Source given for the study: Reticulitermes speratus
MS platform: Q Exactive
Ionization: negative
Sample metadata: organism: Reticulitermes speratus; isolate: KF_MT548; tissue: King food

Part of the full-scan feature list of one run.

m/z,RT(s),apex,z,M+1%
500.7877,2687,5.7e5,-,-
469.7840,2687,2.7e5,-,-
511.7952,2687,2.2e5,1,24
502.7827,2687,2.2e5,-,-
557.8372,2687,2.0e5,-,-
498.7884,2687,1.9e5,-,-
500.7875,2705,5.3e5,-,-
498.7878,2705,2.9e5,1,20
539.7906,2705,2.3e5,-,-
511.7952,2705,2.3e5,1,21
502.7828,2705,1.9e5,-,-
469.7839,2705,1.5e5,-,-
496.7926,2705,1.3e5,1,51
557.8371,2705,1.2e5,-,-
557.8371,2732,2.0e5,-,-
539.7906,2732,1.3e5,-,-
496.7925,2732,9.7e4,-,-
553.8427,2732,9.2e4,-,-
500.7876,2734,3.9e5,-,-
498.7877,2734,2.5e5,-,-
469.7839,2734,1.9e5,1,10
502.7827,2734,1.3e5,1,16
511.7952,2743,1.6e5,1,29
500.7876,2764,1.1e6,1,12
557.8371,2764,4.7e5,1,18
469.7839,2764,4.6e5,1,15
539.7906,2764,4.3e5,1,19
511.7952,2764,4.1e5,1,24
498.7885,2764,3.3e5,1,18
553.8427,2764,3.0e5,1,25
496.7928,2764,1.7e5,-,-
553.7460,2764,1.4e5,1,14
584.7500,2764,1.3e5,1,10
352.8554,2764,1.3e5,-,-
465.7895,2764,1.2e5,1,12
497.7907,2764,1.1e5,-,-
568.7758,2764,1.0e5,1,25
537.7720,2764,9.4e4,-,-
607.7785,2764,8.9e4,1,14
623.7532,2764,8.9e4,1,25
507.8003,2764,8.8e4,1,41
500.7878,2787,1.4e5,1,12
500.7877,2798,2.4e5,1,14
469.7840,2798,1.1e5,-,-
511.7953,2798,1.0e5,1,21
498.7886,2798,8.9e4,-,-
500.7876,2810,1.3e5,-,-
469.7839,2810,1.2e5,-,-
557.8372,2810,1.1e5,1,18
500.7877,2832,2.8e5,1,14
557.8372,2832,1.9e5,1,17
469.7840,2832,1.9e5,1,13
539.7908,2832,1.3e5,1,21
511.7953,2832,1.3e5,1,25
498.7888,2832,9.2e4,1,15
553.8431,2832,8.9e4,1,29
500.7876,2855,5.6e5,1,15
539.7905,2855,2.8e5,1,23
557.8371,2855,2.3e5,1,12
511.7952,2855,2.3e5,1,22
469.7839,2855,2.2e5,1,11
553.8427,2855,1.9e5,1,22
498.7889,2855,1.8e5,1,15
496.7929,2855,1.4e5,-,-
553.7461,2855,9.9e4,1,9
465.7895,2855,8.9e4,1,24
557.8372,2872,1.0e5,-,-
469.7839,2872,9.4e4,-,-
500.7877,2889,9.8e4,-,-
557.8369,2889,8.5e4,1,19
500.7877,2924,2.3e5,1,14
469.7840,2924,1.2e5,1,12
557.8371,2924,1.1e5,1,21
539.7907,2924,8.8e4,1,23
511.7952,2925,1.0e5,1,21
498.7886,2934,9.0e4,1,16
500.7878,2935,3.1e5,1,14
557.8371,2935,2.0e5,1,14
469.7840,2935,1.9e5,1,12
511.7954,2935,1.2e5,1,21
539.7907,2935,1.2e5,1,24
553.8430,2935,9.4e4,1,24
352.8556,2935,9.1e4,-,-
557.8371,3127,8.5e4,1,18
500.7877,3182,1.2e5,1,14
557.8372,3182,1.2e5,1,17
469.7840,3182,1.0e5,1,10
500.7877,3332,1.4e5,1,12
469.7840,3332,1.2e5,-,-
380.9990,3338,1.1e5,-,-
500.7877,3372,1.0e5,-,-
231.9324,3560,2.5e5,-,-
557.8371,3565,2.9e5,1,22
469.7839,3565,2.3e5,1,14
500.7877,3565,1.9e5,1,14
352.8555,3565,1.1e5,-,-
553.7459,3565,9.3e4,-,-
249.9791,3567,6.2e5,1,7
370.0045,3567,1.3e5,1,12
